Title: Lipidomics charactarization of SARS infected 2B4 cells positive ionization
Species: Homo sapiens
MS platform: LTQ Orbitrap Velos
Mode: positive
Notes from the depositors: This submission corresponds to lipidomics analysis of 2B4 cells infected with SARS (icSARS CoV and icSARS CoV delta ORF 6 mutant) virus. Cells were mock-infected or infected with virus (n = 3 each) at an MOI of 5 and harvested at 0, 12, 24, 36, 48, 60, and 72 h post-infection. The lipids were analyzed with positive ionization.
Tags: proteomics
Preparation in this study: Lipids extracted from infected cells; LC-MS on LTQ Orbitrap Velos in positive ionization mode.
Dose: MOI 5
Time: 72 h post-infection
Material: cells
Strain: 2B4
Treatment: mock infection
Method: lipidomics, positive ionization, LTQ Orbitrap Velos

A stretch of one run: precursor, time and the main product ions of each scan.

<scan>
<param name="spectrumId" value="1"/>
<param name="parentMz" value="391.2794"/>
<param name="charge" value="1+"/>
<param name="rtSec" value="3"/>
<masses>71.0390 113.0337 148.9364 166.9099 246.9536 261.0620 279.0791 305.9024 373.0124 374.0904</masses>
<heights>0.147 0.387 0.785 0.216 0.061 0.286 1.000 0.078 0.146 0.076</heights>
</scan>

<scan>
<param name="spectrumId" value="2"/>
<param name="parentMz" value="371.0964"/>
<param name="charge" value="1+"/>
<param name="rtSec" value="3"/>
<masses>91.0567 111.0439 149.0435 266.9971 268.9761 281.0478 285.0074 299.0593 339.0361 355.0666</masses>
<heights>0.128 0.021 0.049 0.052 0.077 0.032 1.000 0.044 0.022 0.340</heights>
</scan>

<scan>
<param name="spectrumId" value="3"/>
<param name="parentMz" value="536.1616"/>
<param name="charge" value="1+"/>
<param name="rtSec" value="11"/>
<masses>149.0436 167.0541 221.0824 223.0619 281.0489 299.0594 341.0150 344.9734 359.0254 415.0329</masses>
<heights>0.437 0.129 0.105 0.098 0.681 1.000 0.078 0.251 0.148 0.353</heights>
</scan>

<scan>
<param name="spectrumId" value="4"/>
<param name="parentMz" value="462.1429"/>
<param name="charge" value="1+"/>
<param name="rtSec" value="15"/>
<masses>345.2029 427.2484 428.9830 444.1451 445.1257 446.0047</masses>
<heights>0.022 0.021 0.025 0.147 1.000 0.029</heights>
</scan>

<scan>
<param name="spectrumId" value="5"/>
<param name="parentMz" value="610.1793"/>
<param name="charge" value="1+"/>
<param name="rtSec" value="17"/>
<masses>149.0436 221.0824 239.0928 281.0486 285.0073 299.0592 355.0667 400.9814 415.0331 418.9920</masses>
<heights>0.129 0.261 0.126 0.140 0.344 0.177 1.000 0.098 0.071 0.067</heights>
</scan>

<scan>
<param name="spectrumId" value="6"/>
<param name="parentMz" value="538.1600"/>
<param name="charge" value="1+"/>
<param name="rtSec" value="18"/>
<masses>149.0437 167.0542 281.0489 282.0490 283.0462 299.0596 300.0597 301.0565 346.9713 417.0311</masses>
<heights>0.699 0.238 0.584 0.267 0.662 0.933 0.435 1.000 0.325 0.603</heights>
</scan>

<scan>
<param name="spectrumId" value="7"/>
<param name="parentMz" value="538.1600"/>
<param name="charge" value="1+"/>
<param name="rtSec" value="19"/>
<masses>281.0239 282.0091 283.0031 494.1026 505.0855 519.4109 520.3322 521.1396 522.1239 529.0514</masses>
<heights>0.094 0.051 0.114 0.026 0.354 0.048 0.210 1.000 0.026 0.056</heights>
</scan>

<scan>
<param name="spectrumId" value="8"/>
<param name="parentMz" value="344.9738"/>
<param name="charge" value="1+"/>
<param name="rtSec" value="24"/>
<masses>199.0770 213.0722 299.1436 301.1117 309.1314 317.1151 326.1482 327.1083 328.0677 328.9243</masses>
<heights>0.063 0.097 0.072 0.059 0.061 0.056 0.146 1.000 0.096 0.099</heights>
</scan>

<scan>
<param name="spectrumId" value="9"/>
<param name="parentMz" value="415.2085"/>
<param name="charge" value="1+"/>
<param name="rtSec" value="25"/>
<masses>119.0251 126.9640 132.9662 171.0264 227.0815 277.0642 295.0853 379.0790 397.1799 398.1123</masses>
<heights>1.000 0.079 0.051 0.068 0.357 0.078 0.286 0.039 0.826 0.073</heights>
</scan>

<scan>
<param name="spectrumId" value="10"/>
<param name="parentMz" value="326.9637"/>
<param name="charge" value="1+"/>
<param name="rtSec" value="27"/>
<masses>132.9789 251.0039 252.0643 269.1404 280.1656 281.1585 283.0920 308.1481 309.1367 310.1022</masses>
<heights>0.134 0.719 0.098 0.108 0.082 0.100 0.086 0.839 1.000 0.107</heights>
</scan>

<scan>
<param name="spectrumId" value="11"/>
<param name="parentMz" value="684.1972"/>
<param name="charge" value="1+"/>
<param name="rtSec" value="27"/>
<masses>149.0436 221.0823 225.0420 281.0488 285.0066 299.0594 341.0150 355.0670 359.0257 429.0839</masses>
<heights>0.232 0.292 0.221 0.130 0.276 0.156 0.486 0.507 1.000 0.277</heights>
</scan>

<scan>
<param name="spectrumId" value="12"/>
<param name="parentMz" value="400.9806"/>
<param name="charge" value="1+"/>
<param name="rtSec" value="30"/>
<masses>213.0894 227.0938 341.1220 355.1960 357.1265 365.2267 373.1876 382.2268 383.2029 384.1041</masses>
<heights>0.100 0.140 0.065 0.064 0.097 0.098 0.066 0.191 1.000 0.145</heights>
</scan>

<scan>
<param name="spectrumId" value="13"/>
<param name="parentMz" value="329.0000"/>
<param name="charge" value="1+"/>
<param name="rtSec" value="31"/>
<masses>215.0725 229.1283 250.9668 252.9365 255.1298 283.1451 293.1082 310.1657 311.1717 312.0920</masses>
<heights>0.076 0.063 0.131 0.259 0.053 0.065 0.087 0.218 1.000 0.105</heights>
</scan>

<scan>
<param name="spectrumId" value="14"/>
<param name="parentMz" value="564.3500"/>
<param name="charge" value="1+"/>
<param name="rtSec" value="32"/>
<masses>107.0842 131.0680 133.0849 137.9670 177.1112 184.0695 192.9526 205.2549 340.1364 511.2575</masses>
<heights>0.046 0.065 1.000 0.046 0.223 0.050 0.046 0.047 0.049 0.047</heights>
</scan>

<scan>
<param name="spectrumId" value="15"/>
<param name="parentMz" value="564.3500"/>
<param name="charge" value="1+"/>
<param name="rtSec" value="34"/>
<masses>504.2272 520.2502 521.2089 528.3660 529.2697 546.3216 547.3223 552.4230 555.1219 555.9792</masses>
<heights>0.040 0.078 0.041 0.047 0.086 0.563 1.000 0.041 0.103 0.095</heights>
</scan>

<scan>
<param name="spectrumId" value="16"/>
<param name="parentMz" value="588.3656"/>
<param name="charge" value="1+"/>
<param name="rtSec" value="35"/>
<masses>399.1753 544.2803 552.3451 553.3373 570.3417 571.2966 575.4645 576.4479 579.0635 579.8127</masses>
<heights>0.234 0.194 0.168 0.539 1.000 0.712 0.143 0.156 0.270 0.455</heights>
</scan>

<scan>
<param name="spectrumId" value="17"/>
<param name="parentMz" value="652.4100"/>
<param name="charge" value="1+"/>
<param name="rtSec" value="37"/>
<masses>467.3780 608.0935 616.3754 617.3892 634.5460 635.4048 636.2068 640.3922 642.5430 643.4881</masses>
<heights>0.195 0.148 0.090 0.111 0.924 1.000 0.125 0.093 0.131 0.161</heights>
</scan>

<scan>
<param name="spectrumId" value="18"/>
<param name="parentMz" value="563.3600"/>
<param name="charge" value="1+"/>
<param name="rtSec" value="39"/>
<masses>503.2079 519.1483 527.2448 528.2362 536.6070 542.0606 545.2883 546.2130 551.8381 554.4327</masses>
<heights>0.165 0.155 0.178 0.099 0.127 0.099 1.000 0.412 0.590 0.653</heights>
</scan>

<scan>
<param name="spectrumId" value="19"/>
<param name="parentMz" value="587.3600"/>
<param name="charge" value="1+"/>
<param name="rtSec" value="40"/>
<masses>497.9915 515.3124 543.3461 551.3381 569.2791 570.1564 575.1089 575.9985 578.2144 579.1478</masses>
<heights>0.103 0.129 0.162 0.147 1.000 0.506 0.136 0.173 0.301 0.205</heights>
</scan>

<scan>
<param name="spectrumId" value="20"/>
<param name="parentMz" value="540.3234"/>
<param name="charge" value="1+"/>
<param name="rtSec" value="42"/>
<masses>355.3416 435.2314 504.1743 505.2643 507.1379 522.1332 523.1771 524.4599 531.0779 531.8585</masses>
<heights>0.064 0.139 0.081 0.084 0.101 1.000 0.782 0.056 0.157 0.092</heights>
</scan>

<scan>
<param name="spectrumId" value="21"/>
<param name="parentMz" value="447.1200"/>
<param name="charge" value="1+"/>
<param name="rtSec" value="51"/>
<masses>141.1038 343.1209 401.3424 402.9371 411.3242 428.4199 429.1945 430.1564 431.0848 438.3869</masses>
<heights>0.037 0.036 0.039 0.061 0.043 0.072 0.326 0.165 1.000 0.073</heights>
</scan>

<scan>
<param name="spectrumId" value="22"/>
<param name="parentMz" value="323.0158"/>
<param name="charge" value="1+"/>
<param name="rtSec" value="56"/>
<masses>98.9834 175.0015 251.0316 295.0214 304.0216 305.0251 323.0156</masses>
<heights>0.008 0.009 0.030 0.038 0.141 0.048 1.000</heights>
</scan>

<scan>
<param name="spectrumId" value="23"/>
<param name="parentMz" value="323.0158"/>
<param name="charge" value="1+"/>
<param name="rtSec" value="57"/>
<masses>211.0293 263.2951 277.1549 279.1970 287.2175 288.0039 304.3453 305.1496 306.0137 314.1017</masses>
<heights>0.070 0.118 0.093 0.059 0.069 0.060 0.150 1.000 0.219 0.070</heights>
</scan>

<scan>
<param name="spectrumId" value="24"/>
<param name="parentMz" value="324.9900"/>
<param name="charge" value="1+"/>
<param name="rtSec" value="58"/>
<masses>263.0998 265.0832 269.0893 279.1429 282.9738 289.2426 290.1878 306.2180 307.1578 308.1627</masses>
<heights>0.071 0.125 0.079 0.114 0.078 0.110 0.083 0.134 1.000 0.237</heights>
</scan>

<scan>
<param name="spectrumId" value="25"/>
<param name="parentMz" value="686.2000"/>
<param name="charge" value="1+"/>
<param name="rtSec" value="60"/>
<masses>343.0664 357.0815 429.0463 430.0711 431.0731 645.1185 659.8539 668.1633 669.2344 674.4148</masses>
<heights>0.121 0.076 0.254 0.190 0.625 0.086 0.105 0.224 0.192 1.000</heights>
</scan>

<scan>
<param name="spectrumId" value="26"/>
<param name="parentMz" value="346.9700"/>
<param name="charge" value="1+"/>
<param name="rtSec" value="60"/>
<masses>108.0436 109.0466 177.7944 239.0810 254.0432 269.9753 271.9578 299.1595 311.0378 329.0485</masses>
<heights>1.000 0.032 0.026 0.034 0.052 0.072 0.036 0.030 0.055 0.275</heights>
</scan>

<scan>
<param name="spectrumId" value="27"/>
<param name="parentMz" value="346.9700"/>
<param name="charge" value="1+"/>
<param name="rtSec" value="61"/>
<masses>108.1143 255.1670 301.0920 303.1762 305.1992 311.2912 328.3976 329.1083 330.1426 330.9794</masses>
<heights>0.151 0.046 0.036 0.068 0.051 0.046 0.096 1.000 0.158 0.035</heights>
</scan>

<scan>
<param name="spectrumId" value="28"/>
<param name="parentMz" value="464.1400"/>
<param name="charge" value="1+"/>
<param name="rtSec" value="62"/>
<masses>166.8016 256.9828 280.8110 289.0992 291.9228 345.9009 404.9388 411.3013 422.7321 445.9922</masses>
<heights>0.212 0.216 0.229 0.265 0.220 0.209 1.000 0.222 0.262 0.287</heights>
</scan>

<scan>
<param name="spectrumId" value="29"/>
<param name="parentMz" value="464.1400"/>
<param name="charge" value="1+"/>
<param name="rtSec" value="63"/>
<masses>342.2834 404.0535 420.1676 428.3860 429.3103 442.5350 446.0820 447.1821 455.0695 455.8510</masses>
<heights>0.076 0.061 0.079 0.141 0.083 0.081 1.000 0.690 0.145 0.091</heights>
</scan>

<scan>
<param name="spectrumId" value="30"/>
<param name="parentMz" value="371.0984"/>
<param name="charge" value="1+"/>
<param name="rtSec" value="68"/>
<masses>91.0567 111.0428 129.0532 266.9961 268.2608 268.9760 281.0485 285.0074 299.0593 355.0683</masses>
<heights>0.161 0.097 0.061 0.069 0.146 0.125 0.061 1.000 0.092 0.094</heights>
</scan>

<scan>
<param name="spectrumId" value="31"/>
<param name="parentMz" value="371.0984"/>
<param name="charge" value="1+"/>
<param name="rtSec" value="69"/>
<masses>129.0076 146.9688 241.1129 259.0927 268.2577 353.1827 354.1808 355.0473</masses>
<heights>0.043 0.037 0.041 0.147 0.045 0.113 0.029 1.000</heights>
</scan>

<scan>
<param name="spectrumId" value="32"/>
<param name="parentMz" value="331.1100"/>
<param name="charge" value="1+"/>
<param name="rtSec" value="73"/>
<masses>108.0124 176.9686 203.0288 252.9348 254.9806 287.2652 295.2999 312.1765 313.2121 314.1488</masses>
<heights>0.300 0.149 0.097 0.926 0.435 0.067 0.055 0.239 1.000 0.183</heights>
</scan>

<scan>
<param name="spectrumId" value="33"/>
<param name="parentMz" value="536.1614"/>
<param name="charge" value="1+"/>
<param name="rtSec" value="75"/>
<masses>149.0435 167.0539 221.0824 223.0616 281.0489 299.0593 344.9732 359.0256 415.0326 520.9131</masses>
<heights>0.425 0.134 0.094 0.092 0.647 1.000 0.275 0.150 0.359 0.101</heights>
</scan>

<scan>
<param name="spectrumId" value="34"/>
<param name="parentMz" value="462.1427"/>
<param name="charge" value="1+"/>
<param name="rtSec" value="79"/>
<masses>402.2223 402.9338 418.2440 427.1656 434.3032 443.4391 444.2126 445.1053 453.2046 453.8643</masses>
<heights>0.037 0.030 0.073 0.032 0.028 0.068 0.425 1.000 0.092 0.030</heights>
</scan>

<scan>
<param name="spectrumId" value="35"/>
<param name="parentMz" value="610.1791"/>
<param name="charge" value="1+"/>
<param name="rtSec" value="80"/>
<masses>149.0433 221.0823 239.0927 281.0486 285.0071 299.0591 355.0666 400.9816 415.0327 418.9921</masses>
<heights>0.125 0.258 0.132 0.130 0.362 0.217 1.000 0.085 0.078 0.064</heights>
</scan>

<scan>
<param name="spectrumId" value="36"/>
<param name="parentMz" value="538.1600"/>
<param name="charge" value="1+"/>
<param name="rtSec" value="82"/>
<masses>281.0506 282.0218 283.0175 433.2897 505.0670 519.4205 520.2433 521.1110 521.9484 529.0397</masses>
<heights>0.081 0.032 0.119 0.028 0.356 0.049 0.244 1.000 0.043 0.025</heights>
</scan>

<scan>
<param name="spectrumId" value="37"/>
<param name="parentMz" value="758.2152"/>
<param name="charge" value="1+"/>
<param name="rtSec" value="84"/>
<masses>184.0982 281.0100 341.0879 429.0286 503.1240 705.4163 714.3626 723.6264 740.3997 749.5404</masses>
<heights>0.099 0.943 0.166 0.480 1.000 0.106 0.101 0.157 0.334 0.121</heights>
</scan>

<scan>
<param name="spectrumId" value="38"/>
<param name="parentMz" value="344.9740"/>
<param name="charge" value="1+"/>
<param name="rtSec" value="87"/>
<masses>213.2006 285.1500 301.2194 303.1865 309.2025 315.1225 326.2174 327.1251 328.1599 328.9750</masses>
<heights>0.029 0.028 0.051 0.033 0.036 0.044 0.137 1.000 0.068 0.141</heights>
</scan>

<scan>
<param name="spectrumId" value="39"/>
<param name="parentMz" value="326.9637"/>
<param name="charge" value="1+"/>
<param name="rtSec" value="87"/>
<masses>98.9835 109.1008 153.0701 174.9908 233.0342 251.0456 268.9760 285.0070 308.0599 326.9608</masses>
<heights>0.555 0.017 0.018 0.152 0.044 0.017 0.020 0.022 0.029 1.000</heights>
</scan>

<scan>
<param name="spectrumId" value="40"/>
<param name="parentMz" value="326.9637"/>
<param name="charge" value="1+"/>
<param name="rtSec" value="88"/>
<masses>133.0222 174.9498 239.0938 250.9240 251.8463 267.1864 297.1012 308.1911 309.1039 310.1864</masses>
<heights>0.053 0.118 0.027 1.000 0.030 0.058 0.035 0.054 0.182 0.030</heights>
</scan>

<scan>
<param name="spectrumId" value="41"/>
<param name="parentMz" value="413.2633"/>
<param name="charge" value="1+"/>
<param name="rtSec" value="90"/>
<masses>255.1486 269.1325 301.1191 313.2838 353.1608 385.0511 395.1793 396.2593 404.1689 404.9234</masses>
<heights>0.141 0.212 0.710 0.196 0.171 0.129 1.000 0.255 0.240 0.127</heights>
</scan>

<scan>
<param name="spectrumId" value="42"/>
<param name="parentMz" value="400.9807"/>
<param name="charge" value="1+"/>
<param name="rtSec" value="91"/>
<masses>201.0649 297.2592 299.1644 300.1481 301.1403 357.2765 382.1926 383.2082 384.1641 385.9974</masses>
<heights>0.121 0.109 0.183 0.351 0.184 0.105 0.156 1.000 0.166 0.173</heights>
</scan>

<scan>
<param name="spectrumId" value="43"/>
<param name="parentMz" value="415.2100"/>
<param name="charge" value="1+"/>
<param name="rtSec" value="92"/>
<masses>119.0846 344.9733</masses>
<heights>1.000 0.118</heights>
</scan>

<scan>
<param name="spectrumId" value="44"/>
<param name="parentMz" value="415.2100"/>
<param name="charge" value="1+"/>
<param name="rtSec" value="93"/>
<masses>119.0224 126.9633 133.0853 227.0942 277.1560 295.0735 327.0047 397.1888 398.1386 406.0213</masses>
<heights>1.000 0.076 0.095 0.068 0.104 0.244 0.090 0.568 0.174 0.079</heights>
</scan>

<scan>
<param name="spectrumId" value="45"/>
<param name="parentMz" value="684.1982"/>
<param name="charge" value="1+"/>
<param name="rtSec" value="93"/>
<masses>149.0435 221.0824 225.0416 281.0474 285.0077 299.0598 341.0155 355.0672 359.0258 429.0857</masses>
<heights>0.188 0.281 0.260 0.103 0.232 0.113 0.492 0.463 1.000 0.204</heights>
</scan>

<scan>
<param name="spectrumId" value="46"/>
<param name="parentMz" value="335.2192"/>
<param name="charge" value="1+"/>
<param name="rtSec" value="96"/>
<masses>136.9678 144.0428 149.0226 202.1780 230.8717 312.1093 335.2166</masses>
<heights>0.046 0.049 0.120 0.049 0.052 0.062 1.000</heights>
</scan>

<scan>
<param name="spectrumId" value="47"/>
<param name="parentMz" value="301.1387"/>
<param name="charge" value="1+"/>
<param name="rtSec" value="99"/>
<masses>171.0539 227.1859 240.2211 244.2170 245.2095 255.2814 257.1177 283.1544 284.1254 292.8344</masses>
<heights>0.103 0.308 0.256 0.100 0.116 0.106 0.092 1.000 0.407 0.208</heights>
</scan>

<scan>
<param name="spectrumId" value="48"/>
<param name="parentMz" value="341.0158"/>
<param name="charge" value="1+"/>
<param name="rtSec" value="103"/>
<masses>171.1418 267.1691 285.2404 297.0029 305.2090 313.0731 322.1201 323.0959 324.9936 326.0595</masses>
<heights>0.058 0.111 0.058 0.056 0.099 0.066 0.195 1.000 0.131 0.106</heights>
</scan>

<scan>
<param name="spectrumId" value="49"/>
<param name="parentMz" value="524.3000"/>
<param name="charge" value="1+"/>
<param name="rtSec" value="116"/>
<masses>339.2929 418.0797 419.4623 464.1054 480.1344 481.2514 502.9777 506.2115 507.2607 515.3656</masses>
<heights>0.513 0.028 0.043 0.042 0.069 0.040 0.031 1.000 0.210 0.038</heights>
</scan>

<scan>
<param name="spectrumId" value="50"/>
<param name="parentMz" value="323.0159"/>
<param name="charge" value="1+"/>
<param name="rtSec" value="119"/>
<masses>98.9832 175.0011 251.0318 295.0219 304.0216 305.0251 305.2417 323.0157</masses>
<heights>0.009 0.010 0.031 0.039 0.120 0.044 0.005 1.000</heights>
</scan>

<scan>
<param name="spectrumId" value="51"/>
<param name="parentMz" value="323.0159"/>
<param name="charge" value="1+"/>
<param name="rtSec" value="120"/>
<masses>181.1110 210.9205 211.9605 212.8162 253.1854 287.0971 287.9967 295.2561 305.0199 306.0294</masses>
<heights>0.054 0.060 0.051 0.066 0.057 0.122 0.089 0.085 1.000 0.293</heights>
</scan>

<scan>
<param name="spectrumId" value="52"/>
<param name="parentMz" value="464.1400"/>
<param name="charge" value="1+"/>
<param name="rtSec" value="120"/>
<masses>137.1419 156.0524 157.9218 177.0709 226.8885 257.8656 370.8678 378.8089 404.9365 406.9095</masses>
<heights>0.151 0.189 0.195 0.193 0.174 0.201 0.169 0.181 1.000 0.238</heights>
</scan>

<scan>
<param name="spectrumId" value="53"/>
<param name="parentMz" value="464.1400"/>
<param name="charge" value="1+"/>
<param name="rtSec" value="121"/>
<masses>404.0246 420.1113 428.5159 442.2128 446.1231 447.1074 449.0753 455.2755 456.1287 464.1352</masses>
<heights>0.096 0.107 0.071 0.084 1.000 0.997 0.086 0.223 0.135 0.374</heights>
</scan>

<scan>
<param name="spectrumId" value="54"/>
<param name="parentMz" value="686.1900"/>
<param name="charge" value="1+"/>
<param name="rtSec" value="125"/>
<masses>354.9964 357.2096 429.1407 430.0501 431.0774 642.4297 668.3026 669.1432 674.0562 674.6799</masses>
<heights>0.149 0.167 0.411 0.361 1.000 0.160 0.204 0.222 0.150 0.208</heights>
</scan>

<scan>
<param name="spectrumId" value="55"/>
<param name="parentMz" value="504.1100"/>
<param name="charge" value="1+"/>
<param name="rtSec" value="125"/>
<masses>108.0436 121.0275 128.9462 238.1722 395.0649 411.0594 485.1195 486.1124 487.1041 504.1151</masses>
<heights>0.394 0.059 0.021 0.019 0.038 0.053 0.035 0.047 0.020 1.000</heights>
</scan>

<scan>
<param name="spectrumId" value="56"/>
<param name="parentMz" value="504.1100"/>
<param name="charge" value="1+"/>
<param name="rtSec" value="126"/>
<masses>282.0519 373.2992 460.1232 469.2562 485.3902 486.2422 487.2060 492.5930 494.5536 495.4913</masses>
<heights>0.199 0.159 0.245 0.243 0.282 1.000 0.874 0.391 0.238 0.453</heights>
</scan>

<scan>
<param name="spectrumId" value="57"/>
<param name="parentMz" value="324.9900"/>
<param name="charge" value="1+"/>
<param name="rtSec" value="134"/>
<masses>164.1637 177.0433 252.0334 266.1618 297.0082 306.0263 307.1119 307.1445 309.9583 313.0007</masses>
<heights>0.473 0.456 0.640 0.483 0.815 0.477 0.614 0.502 0.712 1.000</heights>
</scan>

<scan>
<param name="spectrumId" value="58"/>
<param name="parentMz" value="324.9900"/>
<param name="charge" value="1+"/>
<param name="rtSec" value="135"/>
<masses>255.3094 265.1646 278.9345 283.1399 289.2874 290.3203 297.1628 307.2051 308.1453 316.0887</masses>
<heights>0.091 0.090 0.133 0.071 0.101 0.098 0.138 1.000 0.189 0.113</heights>
</scan>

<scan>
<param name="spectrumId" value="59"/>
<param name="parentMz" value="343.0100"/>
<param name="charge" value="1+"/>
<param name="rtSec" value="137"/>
<masses>231.1996 240.1621 243.1297 299.1416 301.2004 312.9731 324.0801 325.1652 326.0815 326.9174</masses>
<heights>0.054 0.314 0.137 0.063 0.056 0.258 0.137 0.850 0.137 1.000</heights>
</scan>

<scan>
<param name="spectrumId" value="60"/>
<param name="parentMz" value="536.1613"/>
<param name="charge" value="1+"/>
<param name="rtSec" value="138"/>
<masses>149.0436 167.0541 221.0824 223.0617 281.0488 299.0593 344.9733 359.0254 415.0327 520.9147</masses>
<heights>0.460 0.133 0.107 0.089 0.665 1.000 0.227 0.164 0.345 0.091</heights>
</scan>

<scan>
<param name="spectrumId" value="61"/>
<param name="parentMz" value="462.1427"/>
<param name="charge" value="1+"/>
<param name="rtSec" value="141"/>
<masses>400.2010 402.0287 403.1119 404.2968 418.2644 427.2645 443.4174 444.1538 445.0854 453.1136</masses>
<heights>0.032 0.026 0.028 0.041 0.057 0.040 0.035 0.334 1.000 0.073</heights>
</scan>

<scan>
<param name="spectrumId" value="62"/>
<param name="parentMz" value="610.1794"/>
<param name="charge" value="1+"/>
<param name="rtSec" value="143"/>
<masses>149.0439 221.0826 239.0932 281.0493 285.0074 299.0596 355.0670 400.9812 415.0329 418.9921</masses>
<heights>0.130 0.252 0.117 0.138 0.384 0.209 1.000 0.087 0.072 0.063</heights>
</scan>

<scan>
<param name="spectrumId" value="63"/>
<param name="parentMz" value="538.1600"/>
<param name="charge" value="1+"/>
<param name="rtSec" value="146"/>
<masses>149.0436 281.0489 282.0487 283.0461 299.0592 300.0606 301.0565 417.0313 521.9152 522.9103</masses>
<heights>0.658 0.562 0.302 0.608 0.896 0.366 1.000 0.587 0.483 0.311</heights>
</scan>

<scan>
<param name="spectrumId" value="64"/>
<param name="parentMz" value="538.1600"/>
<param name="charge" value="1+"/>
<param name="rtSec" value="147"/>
<masses>281.0312 281.9932 283.0139 353.3257 505.1091 519.3276 520.1868 521.1431 521.9999 529.2953</masses>
<heights>0.063 0.037 0.085 0.035 0.331 0.046 0.220 1.000 0.035 0.030</heights>
</scan>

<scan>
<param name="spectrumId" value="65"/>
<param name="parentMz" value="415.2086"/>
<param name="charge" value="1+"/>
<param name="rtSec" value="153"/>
<masses>119.0435 127.0080 227.1006 277.2393 279.1393 295.0743 327.0863 397.1604 398.1794 406.0519</masses>
<heights>1.000 0.080 0.051 0.058 0.068 0.290 0.072 0.364 0.140 0.084</heights>
</scan>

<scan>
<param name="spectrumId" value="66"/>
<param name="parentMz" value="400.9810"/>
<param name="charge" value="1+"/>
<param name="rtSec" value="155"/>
<masses>299.1311 300.1885 301.1235 341.0775 359.0605 382.3472 383.1838 384.1943 386.0503 392.6609</masses>
<heights>0.194 0.386 0.299 0.201 0.145 0.181 1.000 0.286 0.190 0.214</heights>
</scan>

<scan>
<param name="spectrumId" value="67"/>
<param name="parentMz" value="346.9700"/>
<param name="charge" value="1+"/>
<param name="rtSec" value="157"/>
<masses>108.0435 120.0517 155.0318 157.0058 252.7451 254.0437 269.9759 301.6718 311.0400 329.0495</masses>
<heights>1.000 0.034 0.035 0.033 0.035 0.070 0.061 0.034 0.063 0.354</heights>
</scan>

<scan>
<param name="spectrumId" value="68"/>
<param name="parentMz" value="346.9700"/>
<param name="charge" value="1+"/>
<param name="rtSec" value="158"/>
<masses>107.9841 217.1115 285.2872 287.2990 301.2371 303.1005 327.1639 329.0283 330.0822 330.8610</masses>
<heights>0.131 0.028 0.038 0.031 0.027 0.050 0.026 1.000 0.120 0.025</heights>
</scan>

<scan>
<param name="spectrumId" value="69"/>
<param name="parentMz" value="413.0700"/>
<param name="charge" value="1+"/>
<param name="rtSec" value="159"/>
<masses>175.0013 189.0146 301.1390 304.0214 341.0899 384.0471 385.0518 394.0791 395.0624 413.0733</masses>
<heights>0.012 0.015 0.053 0.008 0.010 0.028 0.016 0.011 0.090 1.000</heights>
</scan>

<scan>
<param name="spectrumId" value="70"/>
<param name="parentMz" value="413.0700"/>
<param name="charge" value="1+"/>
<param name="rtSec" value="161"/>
<masses>269.1750 301.0692 313.3200 369.1755 377.2863 394.2937 395.1946 396.0799 403.9565 404.8333</masses>
<heights>0.073 0.559 0.107 0.209 0.116 0.162 1.000 0.557 0.226 0.104</heights>
</scan>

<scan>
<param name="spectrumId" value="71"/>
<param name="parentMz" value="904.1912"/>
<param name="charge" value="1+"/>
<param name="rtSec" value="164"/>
<masses>408.1731 827.2225 830.4509 860.3917 874.3044 882.5771 884.6910 886.4979 887.3084 894.8437</masses>
<heights>0.135 0.133 0.115 0.237 0.138 0.196 0.279 0.528 1.000 0.257</heights>
</scan>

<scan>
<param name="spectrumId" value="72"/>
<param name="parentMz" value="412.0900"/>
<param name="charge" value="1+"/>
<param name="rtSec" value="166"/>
<masses>350.0529 368.1573 369.1868 370.1772 389.9163 393.4438 394.1966 395.1309 403.9585 412.0843</masses>
<heights>0.069 0.154 0.097 0.132 0.090 0.142 0.865 0.864 0.260 1.000</heights>
</scan>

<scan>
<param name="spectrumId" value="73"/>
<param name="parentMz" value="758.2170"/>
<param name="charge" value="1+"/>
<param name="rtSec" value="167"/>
<masses>280.9820 355.0951 415.0856 429.1195 503.1640 714.4737 736.5931 740.2842 741.2576 758.2109</masses>
<heights>1.000 0.146 0.110 0.678 0.971 0.144 0.124 0.643 0.452 0.424</heights>
</scan>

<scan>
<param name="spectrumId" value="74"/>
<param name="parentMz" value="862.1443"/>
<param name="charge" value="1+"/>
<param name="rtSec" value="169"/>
<masses>677.5302 762.2960 826.5518 827.2721 835.7036 836.5037 843.8641 844.5443 845.2386 847.1373</masses>
<heights>0.293 0.312 0.246 0.376 0.271 0.209 0.421 0.470 1.000 0.229</heights>
</scan>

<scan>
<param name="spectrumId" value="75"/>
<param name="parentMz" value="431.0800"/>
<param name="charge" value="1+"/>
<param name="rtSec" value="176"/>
<masses>208.8839 210.8924 318.8742 319.9123 320.8629 321.8748 341.0137 342.9912 413.0482 414.1030</masses>
<heights>0.076 0.039 0.497 0.042 1.000 0.033 0.041 0.260 0.354 0.121</heights>
</scan>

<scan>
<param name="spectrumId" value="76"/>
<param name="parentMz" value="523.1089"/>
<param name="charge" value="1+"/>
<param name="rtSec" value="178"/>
<masses>184.0284 479.0891 501.8698 504.3694 505.1724 506.1957 507.2553 512.0679 514.0748 514.8698</masses>
<heights>0.039 0.056 0.032 0.154 1.000 0.251 0.032 0.045 0.083 0.082</heights>
</scan>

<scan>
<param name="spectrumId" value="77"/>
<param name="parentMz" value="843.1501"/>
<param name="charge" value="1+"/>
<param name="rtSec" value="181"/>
<masses>411.0576 412.0416 808.1121</masses>
<heights>0.779 1.000 0.312</heights>
</scan>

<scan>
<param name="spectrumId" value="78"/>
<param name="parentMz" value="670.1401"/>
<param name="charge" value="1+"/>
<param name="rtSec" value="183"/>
<masses>165.0884 228.8750 238.0487 344.3473 412.0422 416.3618 476.3200 549.5345 635.1004 654.8923</masses>
<heights>0.059 0.053 0.344 0.057 1.000 0.059 0.055 0.054 0.152 0.119</heights>
</scan>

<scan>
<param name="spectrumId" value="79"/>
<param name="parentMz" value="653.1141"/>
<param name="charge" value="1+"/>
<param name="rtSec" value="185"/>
<masses>468.3314 555.4391 608.4681 609.3665 617.4924 634.6048 635.2560 636.3699 637.1603 644.2407</masses>
<heights>0.087 0.057 0.067 0.065 0.054 0.251 1.000 0.189 0.112 0.126</heights>
</scan>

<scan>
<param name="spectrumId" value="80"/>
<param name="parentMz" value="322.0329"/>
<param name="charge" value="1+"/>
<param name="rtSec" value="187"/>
<masses>215.1895 269.0704 276.1570 278.1525 280.1348 286.8928 303.1992 304.1866 305.0094 313.1602</masses>
<heights>0.056 0.061 0.072 0.084 0.076 0.691 0.139 0.881 1.000 0.060</heights>
</scan>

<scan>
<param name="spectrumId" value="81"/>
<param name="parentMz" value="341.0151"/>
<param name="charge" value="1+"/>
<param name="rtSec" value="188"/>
<masses>267.1890 279.1588 285.2127 297.0959 305.3109 322.2359 323.1388 324.2899 325.0124 325.9620</masses>
<heights>0.113 0.073 0.098 0.083 0.075 0.239 1.000 0.188 0.172 0.165</heights>
</scan>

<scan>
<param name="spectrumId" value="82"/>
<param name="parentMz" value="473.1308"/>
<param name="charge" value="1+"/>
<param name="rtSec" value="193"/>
<masses>102.9778 173.1556 243.8401 279.7785 302.8716 413.0729 427.7635</masses>
<heights>0.065 0.046 0.044 0.054 0.044 1.000 0.045</heights>
</scan>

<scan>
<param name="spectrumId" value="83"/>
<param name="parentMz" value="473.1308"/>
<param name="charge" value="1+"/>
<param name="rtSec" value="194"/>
<masses>413.1199 429.2288 431.0830 445.2945 454.2509 455.2260 456.1967 464.0457 464.8499 473.1360</masses>
<heights>1.000 0.084 0.987 0.083 0.075 0.665 0.176 0.146 0.097 0.206</heights>
</scan>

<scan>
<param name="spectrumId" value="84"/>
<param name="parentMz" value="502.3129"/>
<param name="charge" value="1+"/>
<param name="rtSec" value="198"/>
<masses>121.0273 146.9260 282.3021 295.0866 322.2427 350.8341 467.8235 474.2682 483.4041 485.1217</masses>
<heights>0.732 0.302 0.272 0.343 0.382 0.288 0.317 0.308 0.324 1.000</heights>
</scan>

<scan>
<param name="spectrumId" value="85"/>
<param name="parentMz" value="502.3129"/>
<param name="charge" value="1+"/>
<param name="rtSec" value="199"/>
<masses>281.0458 361.3210 417.8297 458.3206 465.9745 467.2415 484.3175 485.2380 492.9801 493.7558</masses>
<heights>0.244 0.372 0.168 0.161 0.160 0.170 1.000 0.589 0.415 0.315</heights>
</scan>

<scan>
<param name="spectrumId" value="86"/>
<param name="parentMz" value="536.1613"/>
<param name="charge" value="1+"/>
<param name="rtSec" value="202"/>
<masses>149.0435 167.0542 221.0823 223.0620 281.0489 299.0593 341.0152 344.9735 359.0257 415.0327</masses>
<heights>0.459 0.133 0.112 0.096 0.654 1.000 0.080 0.232 0.152 0.362</heights>
</scan>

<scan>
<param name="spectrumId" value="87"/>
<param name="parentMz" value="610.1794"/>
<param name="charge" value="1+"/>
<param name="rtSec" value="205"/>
<masses>91.0566 149.0435 221.0824 239.0928 281.0493 285.0072 299.0593 355.0667 400.9807 418.9920</masses>
<heights>0.146 0.335 0.425 0.221 0.254 1.000 0.380 0.726 0.197 0.129</heights>
</scan>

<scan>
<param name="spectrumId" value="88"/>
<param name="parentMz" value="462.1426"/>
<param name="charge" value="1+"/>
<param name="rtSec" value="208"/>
<masses>403.0297 418.2729 427.1701 429.1453 444.1093 445.0879 452.8246 453.7605</masses>
<heights>0.027 0.037 0.021 0.024 0.265 1.000 0.053 0.046</heights>
</scan>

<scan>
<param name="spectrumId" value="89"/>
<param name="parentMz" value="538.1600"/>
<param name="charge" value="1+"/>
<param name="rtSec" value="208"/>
<masses>149.0436 281.0489 282.0493 283.0458 299.0591 300.0596 301.0562 346.9711 417.0314 521.9127</masses>
<heights>0.690 0.537 0.257 0.652 0.842 0.371 1.000 0.317 0.628 0.293</heights>
</scan>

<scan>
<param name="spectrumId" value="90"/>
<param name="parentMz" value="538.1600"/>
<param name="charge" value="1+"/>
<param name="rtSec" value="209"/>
<masses>281.0302 282.0215 283.0218 504.4380 505.1351 520.3377 521.1649 522.7234</masses>
<heights>0.083 0.038 0.093 0.031 0.323 0.132 1.000 0.021</heights>
</scan>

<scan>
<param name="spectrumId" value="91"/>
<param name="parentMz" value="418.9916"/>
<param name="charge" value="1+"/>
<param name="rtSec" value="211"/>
<masses>127.1122 265.2279 275.1595 293.0650 363.1242 383.3112 400.2355 401.1139 402.1791 402.9416</masses>
<heights>0.170 0.093 0.400 0.114 0.392 0.065 0.138 1.000 0.101 0.297</heights>
</scan>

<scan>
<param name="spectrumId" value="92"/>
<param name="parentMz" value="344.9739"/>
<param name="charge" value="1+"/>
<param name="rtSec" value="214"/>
<masses>284.2313 285.1384 309.0466 315.0032 317.1132 326.1180 327.0898 328.0905 328.9682 336.2912</masses>
<heights>0.020 0.021 0.027 0.041 0.024 0.104 1.000 0.072 0.206 0.029</heights>
</scan>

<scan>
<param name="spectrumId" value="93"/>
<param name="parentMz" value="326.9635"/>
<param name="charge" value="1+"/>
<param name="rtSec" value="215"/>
<masses>133.0389 174.9289 177.1246 221.1260 250.9463 297.0491 308.1458 309.1491 310.0462 318.1766</masses>
<heights>0.032 0.103 0.042 0.033 1.000 0.040 0.082 0.247 0.041 0.053</heights>
</scan>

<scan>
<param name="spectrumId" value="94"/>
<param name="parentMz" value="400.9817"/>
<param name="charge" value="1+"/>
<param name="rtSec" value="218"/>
<masses>299.1906 300.1812 301.2204 311.2905 365.2011 383.1416 384.1227 385.9626 391.8062 392.7127</masses>
<heights>0.202 0.384 0.216 0.078 0.115 1.000 0.174 0.293 0.123 0.195</heights>
</scan>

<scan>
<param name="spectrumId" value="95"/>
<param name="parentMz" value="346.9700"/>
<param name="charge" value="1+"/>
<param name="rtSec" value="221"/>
<masses>108.0870 247.3048 259.2218 302.1339 303.0624 328.2248 329.1192 330.2413 335.6722 337.9834</masses>
<heights>0.041 0.033 0.024 0.035 0.081 0.109 1.000 0.101 0.032 0.132</heights>
</scan>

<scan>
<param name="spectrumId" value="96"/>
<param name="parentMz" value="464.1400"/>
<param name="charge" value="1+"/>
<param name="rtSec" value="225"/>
<masses>176.9279 267.7730 270.9881 349.1045 378.1072 404.9370 439.4063 445.9972</masses>
<heights>0.145 0.173 0.157 0.158 0.150 1.000 0.218 0.201</heights>
</scan>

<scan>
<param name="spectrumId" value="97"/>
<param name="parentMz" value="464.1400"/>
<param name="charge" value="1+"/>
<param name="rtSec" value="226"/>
<masses>378.9254 379.8479 406.8545 419.9039 429.1211 446.1480 447.1143 453.2034 455.0378 455.8710</masses>
<heights>0.170 0.065 0.046 0.065 0.104 0.576 1.000 0.063 0.135 0.077</heights>
</scan>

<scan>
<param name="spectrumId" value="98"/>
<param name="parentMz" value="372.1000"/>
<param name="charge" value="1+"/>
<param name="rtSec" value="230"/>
<masses>242.1941 259.0418 260.1317 286.9726 308.8821 337.1891 353.3714 354.1531 355.0729 356.0434</masses>
<heights>0.027 0.053 0.057 0.025 0.028 0.021 0.035 0.182 0.187 1.000</heights>
</scan>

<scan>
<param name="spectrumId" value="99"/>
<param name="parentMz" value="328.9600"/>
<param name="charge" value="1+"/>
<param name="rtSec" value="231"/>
<masses>98.9835 107.9658 151.0716 174.9908 176.9882 186.9111 187.1102 268.9767 310.0378 328.9605</masses>
<heights>1.000 0.041 0.060 0.133 0.059 0.032 0.032 0.082 0.068 0.345</heights>
</scan>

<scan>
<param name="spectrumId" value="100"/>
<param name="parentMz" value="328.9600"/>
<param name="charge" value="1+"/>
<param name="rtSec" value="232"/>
<masses>133.0412 134.1012 174.9602 177.1026 178.1167 222.0633 250.9483 252.9621 310.0967 311.1410</masses>
<heights>0.187 0.119 0.118 0.149 0.096 0.071 0.500 1.000 0.152 0.437</heights>
</scan>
